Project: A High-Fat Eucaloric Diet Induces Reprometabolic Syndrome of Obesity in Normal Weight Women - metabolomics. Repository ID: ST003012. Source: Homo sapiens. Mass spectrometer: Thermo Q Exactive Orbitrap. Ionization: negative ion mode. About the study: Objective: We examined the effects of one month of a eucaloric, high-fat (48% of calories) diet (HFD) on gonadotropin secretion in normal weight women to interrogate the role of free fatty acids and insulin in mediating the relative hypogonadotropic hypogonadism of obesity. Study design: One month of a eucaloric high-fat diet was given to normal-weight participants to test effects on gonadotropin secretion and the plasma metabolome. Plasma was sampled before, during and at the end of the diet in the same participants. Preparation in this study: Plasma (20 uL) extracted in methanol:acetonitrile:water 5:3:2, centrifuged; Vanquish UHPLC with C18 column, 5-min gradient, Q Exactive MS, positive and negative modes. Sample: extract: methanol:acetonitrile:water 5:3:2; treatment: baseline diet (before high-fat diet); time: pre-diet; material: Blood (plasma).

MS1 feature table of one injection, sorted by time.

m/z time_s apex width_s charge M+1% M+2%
97.328 171 1.2e5 16 - - -
144.043 171 1.2e5 3 - - -
256.095 171 1.2e5 12 - - -
154.040 171 1.1e5 5 - - -
144.019 171 1.1e5 3 - - -
190.109 171 1.0e5 9 - - -
186.041 171 1.0e5 4 - - -
238.110 171 9.9e4 2 - - -
212.069 171 9.4e4 2 - - -
923.494 171 9.3e4 4 - - -
258.100 171 8.1e4 2 - - -
612.386 171 2.3e5 9 - - -
280.132 171 2.1e5 8 - - -
239.060 171 1.9e5 7 - - -
270.111 171 1.6e5 13 - - -
268.132 171 1.5e5 5 - - -
292.132 171 1.5e5 3 - - -
179.093 171 1.3e5 7 - - -
290.116 171 1.3e5 6 - - -
163.098 171 1.2e5 7 - - -
319.143 171 1.1e5 3 - - -
617.483 171 1.1e5 11 - - -
786.674 171 1.1e5 6 - - -
793.552 171 8.7e4 6 - - -
284.127 171 8.5e4 3 - - -
418.344 171 8.0e4 10 - - -
593.374 172 4.1e5 9 1 46 -
155.001 172 4.0e5 31 - - -
611.330 172 4.0e5 10 1 60 -
451.326 172 2.4e5 3 - - -
131.009 172 2.4e5 2 - - -
687.579 172 2.4e5 13 - - -
93.027 172 2.0e5 5 - - -
580.361 172 2.0e5 8 - - -
748.529 172 1.8e5 5 - - -
657.335 172 1.4e5 30 - - -
100.003 172 1.3e5 24 - - -
84.021 172 1.2e5 12 - - -
816.578 172 1.2e5 7 - - -
102.008 172 1.1e5 4 - - -
85.173 172 9.7e4 8 - - -
465.307 172 8.5e4 6 - - -
128.009 172 8.0e4 3 - - -
698.514 172 7.9e4 5 - - -
110.023 172 7.8e4 4 - - -
537.416 172 4.5e5 3 1 41 -
473.385 172 2.3e5 9 1 42 -
716.524 172 2.2e5 10 - - -
598.371 172 2.1e5 9 - - -
671.351 172 1.9e5 9 - - -
701.538 172 1.2e5 12 - - -
727.549 172 2.9e5 10 1 27 -
861.550 172 1.4e5 26 1 51 -
93.824 172 6.5e4 2 - - -
551.363 172 1.5e5 13 - - -
118.003 172 1.1e5 7 - - -
405.304 172 9.4e4 5 - - -
447.349 173 2.2e5 10 - - -
263.105 173 1.3e5 9 - - -
779.571 174 1.5e5 9 - - -
265.096 174 9.6e4 4 - - -
613.329 174 7.7e4 4 - - -
265.148 174 3.9e5 26 - - -
329.288 174 3.4e5 10 - - -
180.033 174 3.4e5 29 - - -
389.283 174 2.6e5 19 - - -
700.529 174 1.8e5 12 - - -
449.295 174 1.6e5 9 - - -
835.533 174 1.3e5 20 - - -
293.180 174 1.3e5 8 - - -
87.839 174 1.2e5 12 - - -
922.492 174 1.1e5 10 - - -
724.529 174 1.1e5 7 - - -
116.034 174 1.0e5 16 - - -
611.384 174 4.4e5 11 - - -
94.040 174 4.1e5 4 - - -
178.061 174 3.6e5 13 - - -
151.061 174 3.1e5 6 - - -
137.034 174 3.0e5 82 - - -
140.045 174 3.0e5 34 - - -
96.008 174 2.9e5 53 - - -
362.287 174 2.4e5 8 - - -
164.057 174 2.2e5 13 - - -
122.054 174 2.1e5 8 - - -
106.044 174 2.0e5 5 - - -
178.073 174 1.9e5 13 - - -
151.050 174 1.9e5 79 - - -
777.563 174 1.8e5 10 - - -
106.010 174 1.6e5 8 - - -
77.013 174 1.6e5 11 - - -
341.270 174 1.5e5 2 - - -
752.556 174 1.5e5 19 - - -
203.104 174 1.4e5 14 - - -
230.068 174 1.4e5 30 - - -
218.068 174 1.4e5 12 - - -
137.054 174 1.3e5 12 - - -
235.074 174 1.3e5 7 - - -
201.957 174 1.3e5 7 - - -
192.088 174 1.3e5 9 - - -
717.528 174 1.3e5 8 - - -
